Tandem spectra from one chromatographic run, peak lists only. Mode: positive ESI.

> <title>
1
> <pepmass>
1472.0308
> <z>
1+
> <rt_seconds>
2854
|Ion m/z|I|
|:-:|:-:|
|693.729|55|
|718.624|99|
|730.706|52|
|732.724|49|
|742.579|91|
|744.510|49|
|754.505|93|
|755.656|49|
|768.607|96|
|780.619|100|
//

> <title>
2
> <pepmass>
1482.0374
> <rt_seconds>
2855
|Ion m/z|I|
|:-:|:-:|
|678.590|4|
|728.520|92|
|742.629|12|
|754.524|100|
|768.550|16|
|778.618|6|
|804.633|6|
|911.619|6|
|937.629|4|
|1422.932|6|
//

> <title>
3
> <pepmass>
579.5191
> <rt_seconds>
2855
|Ion m/z|I|
|:-:|:-:|
|239.221|32|
|240.277|39|
|241.151|15|
|265.177|58|
|266.201|100|
|267.199|45|
|321.317|17|
|322.294|34|
|323.233|23|
|505.552|35|
//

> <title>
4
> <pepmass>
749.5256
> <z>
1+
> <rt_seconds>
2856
|Ion m/z|I|
|:-:|:-:|
|184.050|100|
|388.341|24|
|389.297|19|
|564.482|15|
|577.600|57|
|608.579|18|
|651.616|14|
|690.560|33|
|691.508|62|
|731.674|57|
//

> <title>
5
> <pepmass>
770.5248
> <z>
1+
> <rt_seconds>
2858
|Ion m/z|I|
|:-:|:-:|
|184.024|52|
|496.384|7|
|551.698|7|
|553.598|30|
|585.542|100|
|599.547|21|
|629.597|6|
|711.519|19|
|752.616|48|
|753.560|7|
//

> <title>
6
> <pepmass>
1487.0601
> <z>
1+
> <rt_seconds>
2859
|Ion m/z|I|
|:-:|:-:|
|730.529|32|
|731.528|68|
|732.523|85|
|733.615|43|
|754.592|39|
|755.562|100|
|756.565|82|
|757.536|49|
|769.568|15|
|1427.976|15|
//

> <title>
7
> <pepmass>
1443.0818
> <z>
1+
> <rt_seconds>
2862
|Ion m/z|I|
|:-:|:-:|
|671.641|4|
|689.626|50|
|690.568|41|
|704.512|3|
|754.558|88|
|755.600|81|
|769.465|11|
|937.522|82|
|938.549|100|
|1385.012|4|
//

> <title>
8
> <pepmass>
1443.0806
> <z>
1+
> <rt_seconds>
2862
|Ion m/z|I|
|:-:|:-:|
|671.714|2|
|689.514|49|
|703.534|3|
|738.638|4|
|739.632|3|
|754.568|83|
|768.637|9|
|937.609|100|
//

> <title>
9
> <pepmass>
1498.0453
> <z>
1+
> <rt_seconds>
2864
|Ion m/z|I|
|:-:|:-:|
|704.603|31|
|742.586|33|
|743.703|75|
|744.490|78|
|754.648|75|
|755.552|57|
|756.517|100|
|757.640|29|
|768.529|32|
|805.643|48|
//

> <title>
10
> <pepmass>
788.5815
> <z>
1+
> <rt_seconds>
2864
|Ion m/z|I|
|:-:|:-:|
|184.049|50|
|577.550|3|
|601.512|3|
|602.589|4|
|603.596|100|
|608.604|2|
|647.500|16|
|730.547|27|
|732.526|3|
|770.639|4|
//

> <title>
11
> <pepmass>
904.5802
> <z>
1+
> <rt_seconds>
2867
|Ion m/z|I|
|:-:|:-:|
|577.609|96|
|631.721|32|
|644.870|74|
|719.664|50|
|806.557|25|
|844.553|37|
|845.577|21|
|859.634|51|
|886.565|100|
|887.522|62|
//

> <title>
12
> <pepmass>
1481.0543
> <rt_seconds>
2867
|Ion m/z|I|
|:-:|:-:|
|544.087|39|
|720.460|33|
|726.362|42|
|727.482|54|
|750.594|44|
|754.577|100|
|777.582|69|
|780.568|66|
|937.634|44|
|1225.825|40|
//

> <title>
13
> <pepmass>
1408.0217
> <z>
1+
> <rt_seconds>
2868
|Ion m/z|I|
|:-:|:-:|
|678.501|37|
|679.404|3|
|692.546|5|
|704.513|100|
|718.599|12|
|730.513|46|
|744.540|6|
|887.619|7|
|913.644|3|
|1348.953|5|
//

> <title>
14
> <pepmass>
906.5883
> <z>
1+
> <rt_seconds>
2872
|Ion m/z|I|
|:-:|:-:|
|355.081|54|
|429.150|100|
|578.533|70|
|611.646|39|
|680.483|37|
|721.626|57|
|744.804|41|
|819.614|32|
|888.683|84|
|889.421|47|
//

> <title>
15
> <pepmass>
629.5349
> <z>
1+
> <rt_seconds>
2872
|Ion m/z|I|
|:-:|:-:|
|203.144|3|
|269.213|6|
|270.260|6|
|271.238|3|
|341.296|52|
|342.280|100|
|343.285|60|
|344.324|3|
|396.453|2|
//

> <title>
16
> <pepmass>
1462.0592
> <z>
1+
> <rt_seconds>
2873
|Ion m/z|I|
|:-:|:-:|
|730.558|64|
|731.556|100|
|732.525|59|
|744.561|10|
|745.576|18|
|746.610|9|
|913.689|2|
|914.712|6|
|915.596|4|
|1403.033|6|
//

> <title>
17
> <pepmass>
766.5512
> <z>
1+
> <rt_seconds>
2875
|Ion m/z|I|
|:-:|:-:|
|184.061|100|
|441.301|7|
|474.300|10|
|577.457|7|
|579.724|14|
|597.447|6|
|625.530|24|
|643.688|13|
|663.386|10|
|730.623|6|
//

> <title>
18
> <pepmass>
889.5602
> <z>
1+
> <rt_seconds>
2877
|Ion m/z|I|
|:-:|:-:|
|270.209|3|
|343.300|6|
|344.240|4|
|627.536|19|
|628.622|38|
|629.529|100|
|703.925|7|
|704.613|41|
|853.658|2|
|871.685|3|
//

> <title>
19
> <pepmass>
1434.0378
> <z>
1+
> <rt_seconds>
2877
|Ion m/z|I|
|:-:|:-:|
|704.548|92|
|718.564|12|
|730.555|100|
|731.596|3|
|744.553|11|
|887.684|5|
|913.621|6|
|1375.036|5|
//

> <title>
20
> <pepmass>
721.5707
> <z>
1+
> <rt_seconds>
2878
|Ion m/z|I|
|:-:|:-:|
|183.996|100|
|184.990|26|
|185.971|12|
|703.554|23|
//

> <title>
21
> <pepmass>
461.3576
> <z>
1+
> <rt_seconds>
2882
|Ion m/z|I|
|:-:|:-:|
|85.102|22|
|99.081|28|
|113.075|5|
|141.040|62|
|148.993|9|
|155.052|47|
|289.033|100|
|303.041|98|
|307.101|22|
|321.172|25|
//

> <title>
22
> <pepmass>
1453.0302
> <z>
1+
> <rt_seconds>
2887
|Ion m/z|I|
|:-:|:-:|
|720.634|83|
|721.736|56|
|722.651|37|
|731.603|88|
|732.659|100|
|733.596|77|
|734.559|34|
|914.653|32|
|916.747|59|
|917.619|31|
//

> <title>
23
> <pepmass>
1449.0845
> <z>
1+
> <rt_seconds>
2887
|Ion m/z|I|
|:-:|:-:|
|701.649|2|
|718.684|3|
|719.577|63|
|720.293|2|
|730.531|100|
|731.422|4|
|733.617|4|
|744.615|8|
|902.714|3|
|913.579|39|
//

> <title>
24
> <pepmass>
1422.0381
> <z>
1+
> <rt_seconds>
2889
|Ion m/z|I|
|:-:|:-:|
|692.518|92|
|706.590|13|
|730.542|100|
|744.537|12|
|875.611|4|
|913.634|6|
|1363.069|5|
//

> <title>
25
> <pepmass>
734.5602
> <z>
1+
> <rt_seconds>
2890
|Ion m/z|I|
|:-:|:-:|
|183.986|100|
|184.985|13|
|185.984|13|
|186.972|3|
|675.510|3|
//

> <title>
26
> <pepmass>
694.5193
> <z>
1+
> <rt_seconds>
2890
|Ion m/z|I|
|:-:|:-:|
|124.999|6|
|184.072|100|
|185.075|25|
|186.076|13|
//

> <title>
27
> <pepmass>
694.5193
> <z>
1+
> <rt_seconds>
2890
|Ion m/z|I|
|:-:|:-:|
|184.019|100|
|184.991|31|
|186.008|12|
|336.187|25|
|359.300|10|
|570.563|2|
|676.490|6|
//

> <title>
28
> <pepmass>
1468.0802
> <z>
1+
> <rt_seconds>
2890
|Ion m/z|I|
|:-:|:-:|
|730.458|62|
|734.645|5|
|738.545|100|
|744.598|16|
|752.617|10|
|754.637|6|
|776.498|5|
|913.549|9|
|921.555|13|
|1408.954|15|
//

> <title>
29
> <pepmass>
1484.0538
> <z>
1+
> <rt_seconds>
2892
|Ion m/z|I|
|:-:|:-:|
|704.496|21|
|730.546|99|
|744.594|12|
|754.544|100|
|755.417|3|
|768.566|15|
|780.598|29|
|913.588|6|
|937.676|6|
|1425.036|7|
//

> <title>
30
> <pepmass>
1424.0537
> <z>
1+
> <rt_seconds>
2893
|Ion m/z|I|
|:-:|:-:|
|692.540|47|
|693.547|79|
|694.516|37|
|704.524|22|
|705.564|21|
|719.578|17|
|720.624|12|
|730.558|45|
|731.563|100|
|732.554|59|
//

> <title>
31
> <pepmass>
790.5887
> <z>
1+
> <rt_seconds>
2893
|Ion m/z|I|
|:-:|:-:|
|183.982|13|
|603.584|10|
|604.557|14|
|605.521|100|
|606.235|4|
|621.480|20|
|649.624|6|
|731.456|2|
|732.546|12|
|772.576|5|
//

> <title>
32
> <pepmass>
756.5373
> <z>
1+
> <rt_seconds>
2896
|Ion m/z|I|
|:-:|:-:|
|184.016|100|
|185.005|27|
|186.012|11|
//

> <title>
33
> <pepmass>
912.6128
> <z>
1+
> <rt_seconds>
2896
|Ion m/z|I|
|:-:|:-:|
|282.979|4|
|650.534|6|
|651.564|8|
|652.487|20|
|653.528|3|
|727.554|100|
|730.659|10|
|854.493|16|
|894.619|24|
|895.621|3|
//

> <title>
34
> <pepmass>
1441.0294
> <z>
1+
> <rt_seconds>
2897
|Ion m/z|I|
|:-:|:-:|
|480.377|10|
|692.628|11|
|705.704|28|
|719.585|24|
|720.615|100|
|721.657|39|
|722.591|56|
|734.672|17|
|903.873|17|
|905.857|13|
//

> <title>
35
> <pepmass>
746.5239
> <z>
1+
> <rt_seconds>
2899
|Ion m/z|I|
|:-:|:-:|
|184.015|100|
|364.217|7|
|431.116|2|
|468.337|3|
|563.609|5|
|605.535|5|
|686.567|3|
|687.522|13|
|728.589|62|
|729.532|3|
//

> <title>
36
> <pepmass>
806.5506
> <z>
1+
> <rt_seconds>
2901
|Ion m/z|I|
|:-:|:-:|
|184.014|100|
|185.006|7|
|262.013|11|
|423.278|3|
|482.404|13|
|577.525|10|
|623.531|33|
|650.534|4|
|667.556|14|
|790.536|47|
//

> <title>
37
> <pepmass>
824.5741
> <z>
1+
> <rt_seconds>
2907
|Ion m/z|I|
|:-:|:-:|
|183.971|100|
|478.357|3|
|496.412|12|
|497.348|13|
|498.362|9|
|577.528|22|
|639.561|30|
|652.559|11|
|806.566|96|
|807.505|4|
//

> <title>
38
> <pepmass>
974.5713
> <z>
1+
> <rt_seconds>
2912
|Ion m/z|I|
|:-:|:-:|
|399.843|8|
|459.039|9|
|575.424|15|
|627.567|100|
|682.636|8|
|714.694|12|
|780.615|41|
|914.782|20|
|916.591|13|
|956.709|33|
//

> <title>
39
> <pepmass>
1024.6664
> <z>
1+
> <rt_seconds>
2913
|Ion m/z|I|
|:-:|:-:|
|225.209|3|
|264.261|4|
|470.186|4|
|520.484|30|
|538.379|8|
|682.436|5|
|844.677|9|
|862.630|24|
|964.564|3|
|1006.692|100|
//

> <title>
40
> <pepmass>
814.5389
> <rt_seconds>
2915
|Ion m/z|I|
|:-:|:-:|
|183.968|11|
|627.578|12|
|628.640|21|
|629.543|100|
|630.464|2|
//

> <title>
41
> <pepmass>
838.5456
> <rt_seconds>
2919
|Ion m/z|I|
|:-:|:-:|
|651.568|10|
|652.573|13|
|653.545|100|
|654.262|3|
//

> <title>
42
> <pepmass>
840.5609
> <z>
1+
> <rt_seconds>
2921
|Ion m/z|I|
|:-:|:-:|
|184.082|8|
|627.619|3|
|651.607|2|
|652.631|5|
|653.648|29|
|654.586|17|
|655.607|100|
|656.596|4|
|671.549|9|
|822.690|7|
//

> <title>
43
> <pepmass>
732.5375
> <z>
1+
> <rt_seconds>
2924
|Ion m/z|I|
|:-:|:-:|
|184.060|100|
|185.015|27|
|186.007|10|
//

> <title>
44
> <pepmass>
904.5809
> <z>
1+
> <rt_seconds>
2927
|Ion m/z|I|
|:-:|:-:|
|308.208|14|
|610.549|26|
|627.541|100|
|776.444|20|
|778.375|15|
|785.577|12|
|844.566|19|
|886.852|23|
|887.804|26|
|904.577|20|
//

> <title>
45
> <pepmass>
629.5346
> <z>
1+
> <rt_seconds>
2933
|Ion m/z|I|
|:-:|:-:|
|203.147|2|
|204.179|3|
|269.282|4|
|270.177|8|
|271.310|2|
|341.306|52|
|342.294|100|
|343.284|57|
|345.273|2|
|629.538|5|
//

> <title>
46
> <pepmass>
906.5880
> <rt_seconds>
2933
|Ion m/z|I|
|:-:|:-:|
|341.227|17|
|355.109|63|
|429.127|43|
|430.011|18|
|549.286|16|
|627.784|19|
|719.729|19|
|721.505|19|
|780.480|17|
|888.773|100|
//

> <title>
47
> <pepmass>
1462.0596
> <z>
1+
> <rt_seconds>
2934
|Ion m/z|I|
|:-:|:-:|
|730.556|60|
|731.564|100|
|732.574|61|
|744.563|8|
|745.569|15|
|746.609|9|
|757.537|3|
|914.800|4|
|915.646|4|
|1403.013|6|
//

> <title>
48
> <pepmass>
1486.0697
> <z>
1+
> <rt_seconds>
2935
|Ion m/z|I|
|:-:|:-:|
|706.569|4|
|730.540|95|
|731.516|5|
|744.543|15|
|755.587|4|
|756.577|100|
|770.575|13|
|781.625|5|
|939.676|6|
|1426.958|6|
//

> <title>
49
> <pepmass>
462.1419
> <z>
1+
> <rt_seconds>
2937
|Ion m/z|I|
|:-:|:-:|
|149.044|11|
|167.054|9|
|223.057|7|
|297.048|6|
|341.016|13|
|342.015|35|
|342.153|6|
|359.026|32|
|360.026|100|
|430.090|16|
//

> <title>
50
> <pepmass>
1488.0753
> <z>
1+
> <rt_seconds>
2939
|Ion m/z|I|
|:-:|:-:|
|98.984|4|
|124.999|10|
|184.072|100|
|185.075|12|
|186.076|3|
//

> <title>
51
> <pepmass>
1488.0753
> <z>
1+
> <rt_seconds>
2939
|Ion m/z|I|
|:-:|:-:|
|730.533|63|
|731.542|82|
|732.515|49|
|744.645|10|
|745.585|13|
|756.558|47|
|757.605|100|
|758.550|60|
|771.658|14|
|1429.019|12|
//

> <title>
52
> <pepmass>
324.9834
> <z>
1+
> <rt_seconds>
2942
|Ion m/z|I|
|:-:|:-:|
|153.871|9|
|225.271|10|
|248.035|11|
|265.306|37|
|268.269|10|
|280.194|21|
|288.284|10|
|306.106|11|
|307.253|100|
|308.011|35|
//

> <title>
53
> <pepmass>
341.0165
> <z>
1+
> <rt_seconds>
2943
|Ion m/z|I|
|:-:|:-:|
|81.030|12|
|83.116|9|
|95.112|16|
|109.082|12|
|111.122|11|
|137.090|9|
|267.291|22|
|285.201|45|
|324.990|100|
|326.059|32|
//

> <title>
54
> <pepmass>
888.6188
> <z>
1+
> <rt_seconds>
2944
|Ion m/z|I|
|:-:|:-:|
|627.653|5|
|628.633|6|
|629.674|18|
|703.800|12|
|704.614|100|
|705.712|4|
|830.737|6|
|831.640|23|
|871.646|7|
//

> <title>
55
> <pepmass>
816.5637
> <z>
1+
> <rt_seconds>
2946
|Ion m/z|I|
|:-:|:-:|
|184.005|35|
|185.001|7|
|627.660|3|
|628.709|5|
|629.583|41|
|630.593|29|
|631.593|100|
|675.628|7|
|758.534|7|
|798.768|8|
//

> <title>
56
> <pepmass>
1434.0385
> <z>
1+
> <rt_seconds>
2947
|Ion m/z|I|
|:-:|:-:|
|678.549|16|
|704.535|94|
|718.635|14|
|730.544|100|
|744.639|11|
|756.643|19|
|770.678|3|
|887.612|4|
|913.622|6|
|1374.988|5|
//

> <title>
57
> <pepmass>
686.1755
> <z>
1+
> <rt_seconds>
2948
|Ion m/z|I|
|:-:|:-:|
|184.072|16|
|223.062|41|
|225.041|15|
|281.049|21|
|285.007|24|
|299.059|46|
|355.067|100|
|359.026|14|
|429.085|12|
|627.431|6|
//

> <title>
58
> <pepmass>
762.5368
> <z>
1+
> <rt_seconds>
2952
|Ion m/z|I|
|:-:|:-:|
|184.030|90|
|550.355|8|
|577.533|71|
|621.503|100|
|622.448|2|
|744.601|2|
//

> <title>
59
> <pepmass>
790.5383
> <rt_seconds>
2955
|Ion m/z|I|
|:-:|:-:|
|184.027|6|
|603.559|11|
|604.589|18|
|605.577|100|
|606.541|4|
|649.481|18|
|732.648|3|
//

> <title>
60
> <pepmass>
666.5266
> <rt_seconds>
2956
|Ion m/z|I|
|:-:|:-:|
|124.999|4|
|184.072|100|
|185.075|28|
|186.076|14|
//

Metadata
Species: Mus musculus
Strain: C57BL/6J
Material: lung
Method: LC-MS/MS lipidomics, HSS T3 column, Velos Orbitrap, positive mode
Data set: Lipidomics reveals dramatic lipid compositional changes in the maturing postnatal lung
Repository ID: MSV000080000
